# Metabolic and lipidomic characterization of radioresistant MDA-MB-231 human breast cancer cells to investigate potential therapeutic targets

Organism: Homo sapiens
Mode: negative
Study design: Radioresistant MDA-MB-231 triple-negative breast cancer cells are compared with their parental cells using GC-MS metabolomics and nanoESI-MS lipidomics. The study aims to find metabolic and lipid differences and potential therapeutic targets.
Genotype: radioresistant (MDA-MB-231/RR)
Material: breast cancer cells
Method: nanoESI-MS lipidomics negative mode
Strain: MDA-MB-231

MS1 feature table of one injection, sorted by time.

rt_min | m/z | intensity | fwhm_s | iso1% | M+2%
1.57 | 861.6 | 4.3e3 | 9 | - | -
1.57 | 721.5 | 3.8e3 | 3 | - | -
1.57 | 507.1 | 2.9e3 | 8 | - | -
1.57 | 606.8 | 5.3e3 | 10 | - | -
1.57 | 509.1 | 4.9e3 | 5 | - | -
1.57 | 748.4 | 4.1e3 | 2 | - | -
1.57 | 758.6 | 3.5e3 | 5 | - | -
1.57 | 722.6 | 3.3e3 | 5 | - | -
1.57 | 510.1 | 3.1e3 | 7 | - | -
1.57 | 641.1 | 2.8e3 | 7 | - | -
1.57 | 844.3 | 2.8e3 | 8 | - | -
1.57 | 1062.5 | 2.7e3 | 10 | - | -
1.58 | 750.5 | 3.4e3 | 2 | - | -
1.58 | 774.5 | 3.3e3 | 5 | - | -
1.58 | 557.0 | 5.6e3 | 9 | - | -
1.58 | 718.6 | 5.5e3 | 6 | - | -
1.58 | 558.3 | 5.3e3 | 4 | - | -
1.58 | 593.2 | 4.3e3 | 6 | - | -
1.58 | 599.9 | 3.7e3 | 13 | - | -
1.58 | 775.5 | 3.5e3 | 4 | - | -
1.58 | 792.4 | 3.2e3 | 12 | - | -
1.58 | 558.6 | 5.9e3 | 4 | - | -
1.58 | 592.1 | 5.7e3 | 5 | - | -
1.58 | 557.9 | 3.6e3 | 2 | - | -
1.58 | 776.6 | 3.3e3 | 6 | - | -
1.58 | 539.0 | 6.7e3 | 5 | - | -
1.58 | 612.0 | 6.4e3 | 8 | - | -
1.58 | 537.8 | 4.6e3 | 2 | - | -
1.58 | 863.7 | 4.5e3 | 5 | - | -
1.58 | 617.3 | 4.0e3 | 2 | - | -
1.58 | 589.2 | 3.6e3 | 4 | - | -
1.58 | 721.6 | 2.9e3 | 4 | - | -
1.58 | 534.6 | 5.1e3 | 1 | - | -
1.58 | 579.9 | 4.8e3 | 1 | - | -
1.58 | 590.5 | 3.5e3 | 1 | - | -
1.58 | 1030.8 | 3.3e3 | 4 | - | -
1.58 | 633.3 | 3.2e3 | 4 | - | -
1.58 | 746.5 | 2.7e3 | 3 | - | -
1.59 | 538.2 | 5.8e3 | 10 | - | -
1.59 | 886.6 | 5.3e3 | 6 | - | -
1.59 | 580.2 | 4.5e3 | 7 | - | -
1.59 | 835.6 | 4.1e3 | 5 | 76 | -
1.59 | 606.2 | 4.1e3 | 5 | - | -
1.59 | 749.6 | 3.7e3 | 10 | - | -
1.59 | 1061.8 | 3.1e3 | 7 | - | -
1.59 | 605.2 | 2.8e3 | 7 | - | -
1.59 | 887.6 | 5.9e3 | 4 | - | -
1.59 | 790.5 | 4.8e3 | 2 | - | -
1.59 | 819.5 | 4.2e3 | 4 | - | -
1.59 | 600.2 | 3.5e3 | 6 | - | -
1.59 | 773.7 | 3.2e3 | 4 | - | -
1.59 | 722.5 | 3.1e3 | 5 | - | -
1.59 | 777.6 | 2.9e3 | 7 | - | -
1.59 | 761.2 | 5.3e3 | 3 | - | -
1.59 | 630.8 | 4.4e3 | 8 | - | -
1.59 | 512.1 | 3.0e3 | 11 | - | -
1.59 | 538.3 | 5.8e3 | 1 | - | -
1.59 | 761.6 | 5.1e3 | 1 | - | -
1.59 | 576.2 | 4.9e3 | 5 | - | -
1.59 | 806.0 | 3.5e3 | 3 | - | -
1.59 | 750.5 | 2.9e3 | 4 | - | -
1.60 | 559.6 | 4.9e3 | 5 | - | -
1.60 | 789.8 | 4.8e3 | 3 | - | -
1.60 | 595.8 | 4.8e3 | 2 | - | -
1.60 | 790.4 | 4.7e3 | 11 | - | -
1.60 | 569.2 | 3.3e3 | 9 | - | -
1.60 | 1042.6 | 3.2e3 | 3 | - | -
1.60 | 589.7 | 3.0e3 | 2 | - | -
1.60 | 1013.5 | 2.7e3 | 7 | 84 | -
1.60 | 553.1 | 2.7e3 | 6 | - | -
1.60 | 567.0 | 5.7e3 | 10 | - | -
1.60 | 590.2 | 5.6e3 | 4 | - | -
1.60 | 588.2 | 4.6e3 | 5 | - | -
1.60 | 559.7 | 4.1e3 | 3 | - | -
1.60 | 579.2 | 4.0e3 | 4 | - | -
1.60 | 534.2 | 3.4e3 | 4 | - | -
1.60 | 576.8 | 3.4e3 | 7 | - | -
1.60 | 764.5 | 3.3e3 | 2 | - | -
1.60 | 641.1 | 2.9e3 | 5 | - | -
1.60 | 774.7 | 2.9e3 | 1 | - | -
1.60 | 540.2 | 4.2e3 | 10 | - | -
1.60 | 719.7 | 3.9e3 | 4 | - | -
1.60 | 598.5 | 3.2e3 | 3 | - | -
1.60 | 1066.5 | 2.8e3 | 5 | - | -
1.60 | 766.6 | 2.7e3 | 6 | - | -
1.60 | 632.2 | 3.9e3 | 13 | - | -
1.60 | 1042.3 | 2.8e3 | 5 | - | -
1.60 | 591.1 | 3.6e3 | 8 | - | -
1.60 | 630.1 | 3.5e3 | 9 | - | -
1.61 | 560.8 | 6.4e3 | 5 | - | -
1.61 | 834.5 | 4.0e3 | 4 | - | -
1.61 | 556.4 | 3.4e3 | 2 | - | -
1.61 | 1068.7 | 3.3e3 | 4 | - | -
1.61 | 535.4 | 6.5e3 | 1 | - | -
1.61 | 615.5 | 4.3e3 | 1 | - | -
1.61 | 1060.7 | 3.1e3 | 4 | - | -
1.61 | 809.4 | 3.1e3 | 2 | - | -
1.61 | 590.0 | 5.0e3 | 4 | - | -
1.61 | 591.9 | 4.4e3 | 1 | - | -
1.61 | 581.0 | 3.6e3 | 13 | - | -
1.61 | 819.6 | 3.5e3 | 2 | 72 | -
1.61 | 719.6 | 4.1e3 | 10 | - | -
1.61 | 805.8 | 3.9e3 | 14 | - | -
1.61 | 774.5 | 3.4e3 | 5 | - | -
1.61 | 552.4 | 3.3e3 | 2 | - | -
1.61 | 750.6 | 3.3e3 | 6 | - | -
1.61 | 746.6 | 2.7e3 | 4 | - | -
1.61 | 608.9 | 6.7e3 | 13 | - | -
1.61 | 744.7 | 3.1e3 | 4 | - | -
1.61 | 558.0 | 3.0e3 | 2 | - | -
1.61 | 1064.5 | 2.9e3 | 13 | - | -
1.62 | 596.4 | 6.6e3 | 4 | 59 | -
1.62 | 761.4 | 6.3e3 | 13 | - | -
1.62 | 592.2 | 5.9e3 | 5 | - | -
1.62 | 758.1 | 4.5e3 | 13 | - | -
1.62 | 599.9 | 4.3e3 | 13 | - | -
1.62 | 552.0 | 4.0e3 | 5 | - | -
1.62 | 510.2 | 2.9e3 | 4 | - | -
1.62 | 568.4 | 6.2e3 | 4 | - | -
1.62 | 606.9 | 5.9e3 | 10 | - | -
1.62 | 550.1 | 4.6e3 | 7 | - | -
1.62 | 864.5 | 3.9e3 | 5 | - | -
1.62 | 835.6 | 3.8e3 | 9 | - | -
1.62 | 631.7 | 3.4e3 | 2 | - | -
1.62 | 810.4 | 3.3e3 | 7 | - | -
1.62 | 581.7 | 3.1e3 | 2 | - | -
1.62 | 864.6 | 2.7e3 | 6 | - | -
1.62 | 888.8 | 3.2e3 | 1 | - | -
1.62 | 533.1 | 2.8e3 | 4 | - | -
1.62 | 1064.3 | 2.8e3 | 4 | - | -
1.62 | 766.5 | 3.4e3 | 8 | - | -
1.62 | 601.0 | 3.3e3 | 3 | - | -
1.62 | 642.2 | 2.8e3 | 5 | - | -
1.63 | 582.6 | 6.8e3 | 1 | - | -
1.63 | 556.6 | 3.7e3 | 5 | - | -
1.63 | 588.5 | 3.2e3 | 2 | - | -
1.63 | 1065.4 | 3.1e3 | 7 | - | -
1.63 | 721.6 | 3.1e3 | 2 | - | -
1.63 | 888.6 | 2.9e3 | 6 | - | -
1.63 | 578.2 | 6.3e3 | 5 | - | -
1.63 | 612.9 | 5.2e3 | 17 | - | -
1.63 | 534.3 | 5.0e3 | 4 | - | -
1.63 | 615.0 | 4.5e3 | 7 | - | -
1.63 | 608.0 | 4.1e3 | 1 | - | -
1.63 | 748.7 | 4.3e3 | 2 | - | -
1.63 | 640.0 | 3.5e3 | 7 | - | -
1.63 | 549.0 | 3.0e3 | 6 | - | -
1.63 | 588.2 | 5.0e3 | 4 | - | -
1.63 | 593.2 | 4.0e3 | 7 | - | -
1.63 | 835.7 | 3.8e3 | 2 | - | -
1.63 | 617.0 | 3.4e3 | 2 | - | -
1.63 | 693.5 | 3.2e3 | 6 | - | -
1.63 | 764.5 | 2.9e3 | 9 | - | -
1.63 | 509.1 | 5.3e3 | 6 | 51 | -
1.63 | 552.0 | 4.0e3 | 2 | - | -
1.63 | 1065.7 | 3.9e3 | 6 | - | -
1.63 | 510.3 | 3.8e3 | 5 | - | -
1.64 | 789.4 | 6.1e3 | 2 | - | -
1.64 | 611.5 | 5.1e3 | 2 | - | -
1.64 | 861.6 | 2.9e3 | 5 | 69 | -
1.64 | 844.5 | 2.9e3 | 4 | 62 | -
1.64 | 587.8 | 6.0e3 | 5 | - | -
1.64 | 887.6 | 5.9e3 | 7 | - | -
1.64 | 831.6 | 3.2e3 | 3 | - | -
1.64 | 539.1 | 6.4e3 | 4 | - | -
1.64 | 567.5 | 4.2e3 | 2 | 54 | -
1.64 | 1039.8 | 2.9e3 | 2 | - | -
1.64 | 761.3 | 6.4e3 | 3 | - | -
1.64 | 599.4 | 3.4e3 | 12 | - | -
1.64 | 746.5 | 2.8e3 | 8 | - | -
1.64 | 639.2 | 2.7e3 | 8 | - | -
1.64 | 818.4 | 5.4e3 | 6 | - | -
1.64 | 580.0 | 4.4e3 | 5 | - | -
1.64 | 614.4 | 4.2e3 | 4 | - | -
1.64 | 552.0 | 4.0e3 | 7 | - | -
1.64 | 836.5 | 2.9e3 | 4 | - | -
1.64 | 1065.9 | 2.7e3 | 3 | - | -
1.64 | 831.7 | 2.7e3 | 20 | - | -
1.65 | 630.7 | 4.2e3 | 17 | - | -
1.65 | 785.2 | 6.5e3 | 5 | - | -
1.65 | 759.7 | 6.4e3 | 5 | - | -
1.65 | 887.7 | 4.4e3 | 2 | - | -
1.65 | 597.5 | 4.1e3 | 5 | - | -
1.65 | 579.1 | 3.6e3 | 7 | - | -
1.65 | 623.1 | 2.9e3 | 4 | - | -
1.65 | 579.4 | 2.8e3 | 1 | - | -
1.65 | 557.0 | 4.6e3 | 11 | - | -
1.65 | 819.6 | 4.5e3 | 1 | - | -
1.65 | 749.6 | 3.7e3 | 6 | - | -
1.65 | 775.6 | 3.4e3 | 5 | - | -
1.65 | 552.5 | 3.3e3 | 3 | - | -
1.65 | 634.2 | 2.8e3 | 23 | - | -
1.66 | 511.0 | 6.1e3 | 8 | - | -
1.66 | 511.1 | 5.1e3 | 13 | - | -
1.66 | 576.5 | 3.1e3 | 3 | - | -
1.66 | 588.6 | 3.0e3 | 3 | - | -
1.66 | 1034.6 | 2.8e3 | 4 | - | -
1.66 | 718.7 | 4.5e3 | 1 | - | -
1.66 | 607.8 | 3.8e3 | 1 | - | -
1.66 | 636.0 | 2.7e3 | 5 | - | -
1.66 | 808.4 | 6.0e3 | 14 | - | -
1.66 | 537.8 | 4.4e3 | 4 | - | -
1.66 | 597.1 | 4.2e3 | 4 | - | -
1.66 | 551.3 | 3.3e3 | 1 | - | -
1.66 | 1058.9 | 3.2e3 | 3 | - | -
1.66 | 558.6 | 6.2e3 | 5 | - | -
1.66 | 534.5 | 4.2e3 | 2 | - | -
1.66 | 1030.6 | 3.1e3 | 1 | - | -
1.66 | 623.8 | 2.8e3 | 6 | - | -
1.66 | 831.5 | 2.7e3 | 8 | - | -
1.66 | 538.1 | 5.9e3 | 10 | - | -
1.67 | 809.3 | 4.2e3 | 13 | - | -
1.67 | 762.5 | 3.2e3 | 3 | - | -
1.67 | 509.1 | 5.5e3 | 6 | - | -
1.67 | 774.5 | 3.3e3 | 6 | - | -
1.67 | 595.2 | 6.0e3 | 6 | - | -
1.67 | 863.7 | 4.6e3 | 3 | - | -
1.67 | 630.3 | 4.1e3 | 3 | - | -
1.67 | 551.2 | 4.0e3 | 14 | - | -
1.67 | 758.2 | 4.0e3 | 8 | - | -
1.67 | 819.4 | 3.8e3 | 4 | - | -
1.67 | 607.4 | 3.6e3 | 1 | - | -
1.67 | 575.7 | 3.2e3 | 1 | - | -
1.67 | 693.5 | 2.9e3 | 8 | - | -
1.67 | 775.5 | 4.5e3 | 4 | - | -
1.67 | 606.4 | 4.5e3 | 7 | - | -
1.67 | 588.6 | 3.1e3 | 3 | - | -
1.67 | 1065.3 | 2.9e3 | 4 | - | -
1.67 | 866.4 | 2.9e3 | 4 | - | -
1.67 | 773.5 | 2.9e3 | 2 | - | -
1.67 | 610.8 | 6.8e3 | 6 | - | -
1.67 | 590.3 | 5.1e3 | 2 | - | -
1.67 | 576.0 | 4.9e3 | 8 | - | -
1.67 | 614.2 | 4.8e3 | 10 | - | -
1.67 | 749.5 | 3.3e3 | 3 | - | -
1.67 | 1063.5 | 3.3e3 | 7 | - | -
1.67 | 549.0 | 3.1e3 | 8 | - | -
1.67 | 512.1 | 2.9e3 | 3 | - | -
1.68 | 886.6 | 5.4e3 | 3 | - | -
1.68 | 759.5 | 4.1e3 | 1 | - | -
1.68 | 817.5 | 2.9e3 | 6 | - | -
1.68 | 613.5 | 4.6e3 | 12 | - | -
1.68 | 784.9 | 4.3e3 | 6 | - | -
1.68 | 722.6 | 3.2e3 | 6 | - | -
1.68 | 1041.3 | 2.7e3 | 6 | - | -
1.68 | 808.0 | 6.3e3 | 3 | - | -
1.68 | 784.0 | 5.3e3 | 15 | - | -
1.68 | 511.3 | 3.7e3 | 1 | - | -
1.68 | 533.4 | 2.9e3 | 13 | - | -
1.68 | 626.2 | 3.1e3 | 5 | - | -
1.68 | 721.7 | 2.9e3 | 2 | - | -
1.69 | 538.3 | 6.9e3 | 20 | - | -
1.69 | 567.2 | 6.6e3 | 6 | - | -
1.69 | 761.2 | 6.0e3 | 6 | - | -
1.69 | 540.2 | 4.0e3 | 5 | - | -
1.69 | 693.5 | 3.5e3 | 6 | - | -
1.69 | 832.3 | 3.1e3 | 5 | - | -
1.69 | 790.4 | 5.5e3 | 10 | - | -
1.69 | 776.5 | 3.5e3 | 10 | 43 | -
1.69 | 597.0 | 4.6e3 | 9 | - | -
1.69 | 540.4 | 3.2e3 | 2 | - | -
1.69 | 590.1 | 5.3e3 | 7 | - | -
1.69 | 589.7 | 3.7e3 | 3 | - | -
1.69 | 533.0 | 2.9e3 | 9 | - | -
1.69 | 612.4 | 5.4e3 | 2 | - | -
1.69 | 808.7 | 4.1e3 | 1 | - | -
1.69 | 624.0 | 3.1e3 | 18 | - | -
1.70 | 582.0 | 5.5e3 | 5 | - | -
1.70 | 863.7 | 4.0e3 | 2 | - | -
1.70 | 559.5 | 4.0e3 | 4 | - | -
1.70 | 600.5 | 3.2e3 | 5 | - | -
1.70 | 861.6 | 3.0e3 | 10 | - | -
1.70 | 886.5 | 6.0e3 | 3 | - | -
1.70 | 632.1 | 4.8e3 | 16 | - | -
1.70 | 818.3 | 4.6e3 | 2 | - | -
1.70 | 630.0 | 3.5e3 | 8 | - | -
1.70 | 626.0 | 3.3e3 | 6 | - | -
1.70 | 791.4 | 3.1e3 | 7 | - | -
1.70 | 746.8 | 3.0e3 | 1 | - | -
1.70 | 581.5 | 2.7e3 | 4 | - | -
1.70 | 762.8 | 2.7e3 | 1 | - | -
1.70 | 550.2 | 4.8e3 | 6 | - | -
1.70 | 616.8 | 4.5e3 | 10 | - | -
1.70 | 576.1 | 4.4e3 | 8 | - | -
1.70 | 719.6 | 4.1e3 | 6 | - | -
1.70 | 721.6 | 3.5e3 | 5 | - | -
1.70 | 1066.9 | 3.3e3 | 5 | - | -
1.70 | 549.3 | 3.1e3 | 3 | - | -
1.70 | 628.3 | 2.7e3 | 8 | - | -
1.70 | 615.1 | 3.6e3 | 17 | - | -
1.70 | 633.9 | 3.2e3 | 3 | - | -
1.70 | 512.0 | 2.7e3 | 9 | - | -
1.70 | 832.7 | 2.7e3 | 8 | - | -
1.70 | 597.9 | 4.2e3 | 10 | - | -
1.70 | 758.2 | 4.1e3 | 8 | - | -
1.70 | 569.2 | 3.4e3 | 9 | - | -
1.71 | 718.5 | 5.7e3 | 1 | - | -
1.71 | 807.2 | 5.3e3 | 2 | - | -
1.71 | 719.7 | 4.3e3 | 1 | - | -
1.71 | 557.4 | 3.4e3 | 3 | - | -
1.71 | 576.6 | 2.9e3 | 2 | - | -
1.71 | 595.2 | 6.4e3 | 6 | - | -
1.71 | 748.5 | 5.5e3 | 2 | - | -
1.71 | 592.3 | 5.3e3 | 3 | - | -
1.71 | 588.0 | 4.8e3 | 4 | - | -
1.71 | 1059.3 | 3.7e3 | 2 | - | -
1.71 | 617.2 | 3.5e3 | 4 | - | -
1.71 | 579.5 | 2.8e3 | 4 | - | -
1.71 | 1061.8 | 2.9e3 | 4 | - | -
1.71 | 1061.5 | 2.7e3 | 7 | - | -
1.72 | 577.7 | 4.2e3 | 1 | - | -
1.72 | 864.6 | 2.8e3 | 3 | - | -
1.72 | 536.0 | 6.5e3 | 7 | - | -
1.72 | 556.6 | 4.2e3 | 4 | - | -
1.72 | 747.2 | 4.1e3 | 1 | - | -
1.72 | 835.7 | 3.9e3 | 4 | - | -
1.72 | 834.3 | 3.2e3 | 8 | - | -
1.72 | 635.9 | 3.0e3 | 1 | - | -
1.72 | 774.5 | 3.8e3 | 6 | - | -
1.72 | 593.2 | 3.8e3 | 5 | - | -
1.72 | 511.6 | 2.7e3 | 1 | - | -
1.72 | 540.1 | 4.0e3 | 5 | - | -
1.72 | 807.3 | 6.9e3 | 3 | - | -
1.72 | 818.6 | 5.5e3 | 1 | - | -
1.72 | 617.1 | 3.9e3 | 5 | - | -
1.72 | 596.6 | 3.8e3 | 1 | - | -
1.72 | 812.3 | 3.2e3 | 6 | 81 | -
1.72 | 773.6 | 3.1e3 | 8 | - | -
1.73 | 592.1 | 6.2e3 | 5 | - | -
1.73 | 750.6 | 5.5e3 | 2 | - | -
1.73 | 718.7 | 4.8e3 | 1 | - | -
1.73 | 600.0 | 4.1e3 | 9 | - | -
1.73 | 552.0 | 4.0e3 | 6 | - | -
1.73 | 809.7 | 3.8e3 | 7 | - | -
1.73 | 618.1 | 3.7e3 | 8 | - | -
1.73 | 749.6 | 3.7e3 | 3 | - | -
1.73 | 1070.5 | 3.1e3 | 1 | - | -
1.73 | 1031.5 | 2.9e3 | 3 | - | -
1.73 | 615.8 | 6.5e3 | 2 | - | -
1.73 | 611.0 | 6.2e3 | 6 | - | -
1.73 | 568.4 | 5.9e3 | 1 | - | -
1.73 | 835.4 | 4.4e3 | 8 | - | -
1.73 | 835.7 | 4.2e3 | 2 | - | -
1.73 | 615.1 | 4.1e3 | 2 | - | -
1.73 | 540.3 | 3.9e3 | 2 | - | -
1.73 | 863.5 | 3.8e3 | 3 | - | -
1.73 | 809.4 | 3.8e3 | 3 | - | -
1.73 | 557.9 | 3.7e3 | 7 | - | -
1.73 | 534.0 | 3.6e3 | 7 | - | -
1.73 | 845.5 | 3.5e3 | 1 | - | -
1.73 | 637.9 | 3.3e3 | 3 | - | -
1.73 | 1041.4 | 3.2e3 | 4 | 99 | -
1.73 | 1038.2 | 3.1e3 | 8 | - | -
1.73 | 876.4 | 2.9e3 | 2 | - | -
1.73 | 1031.0 | 2.8e3 | 2 | - | -
1.73 | 838.4 | 2.8e3 | 5 | - | -
1.73 | 865.6 | 2.8e3 | 6 | - | -
1.73 | 1038.1 | 2.8e3 | 19 | - | -
1.73 | 831.7 | 3.6e3 | 8 | 70 | -
1.73 | 639.8 | 3.4e3 | 11 | - | -
1.73 | 783.9 | 3.3e3 | 2 | - | -
1.73 | 720.6 | 2.8e3 | 13 | - | -
1.73 | 609.9 | 6.9e3 | 5 | - | -
1.73 | 580.0 | 5.2e3 | 7 | - | -
1.73 | 579.1 | 4.0e3 | 8 | - | -
1.73 | 834.3 | 3.7e3 | 11 | - | -
1.73 | 806.2 | 2.9e3 | 5 | - | -
1.73 | 582.3 | 6.3e3 | 11 | - | -
1.73 | 536.4 | 6.3e3 | 3 | - | -
1.73 | 785.1 | 5.3e3 | 6 | - | -
1.73 | 819.4 | 4.5e3 | 4 | 71 | -
1.73 | 1066.2 | 3.6e3 | 4 | - | -
1.73 | 1086.1 | 3.5e3 | 5 | 72 | -
1.73 | 1063.5 | 3.1e3 | 7 | - | -
1.73 | 721.5 | 3.0e3 | 4 | - | -
1.73 | 744.6 | 2.9e3 | 3 | - | -
1.74 | 806.3 | 4.5e3 | 13 | - | -
1.74 | 590.0 | 4.5e3 | 7 | - | -
1.74 | 1067.8 | 4.3e3 | 3 | - | -
1.74 | 722.6 | 4.0e3 | 8 | - | -
1.74 | 764.5 | 3.6e3 | 5 | - | -
1.74 | 749.5 | 3.4e3 | 2 | - | -
1.74 | 636.1 | 3.3e3 | 3 | - | -
1.74 | 777.6 | 2.7e3 | 3 | - | -
1.74 | 1012.7 | 2.7e3 | 4 | - | -
1.74 | 790.4 | 5.9e3 | 7 | 51 | -
1.74 | 538.1 | 5.4e3 | 12 | - | -
1.74 | 509.1 | 5.3e3 | 8 | - | -
1.74 | 592.4 | 4.6e3 | 3 | - | -
1.74 | 806.9 | 4.3e3 | 6 | - | -
1.74 | 1088.2 | 3.8e3 | 2 | 64 | -
1.74 | 864.6 | 3.7e3 | 2 | - | -
1.74 | 1069.9 | 2.9e3 | 4 | - | -
1.74 | 1068.5 | 2.9e3 | 10 | - | -
1.74 | 605.1 | 2.8e3 | 7 | - | -
1.74 | 567.4 | 5.5e3 | 4 | - | -
1.74 | 861.6 | 3.9e3 | 2 | 63 | -
1.74 | 844.5 | 3.2e3 | 3 | 62 | -
1.74 | 1036.6 | 3.0e3 | 1 | 92 | -
1.74 | 1061.4 | 2.8e3 | 2 | - | -
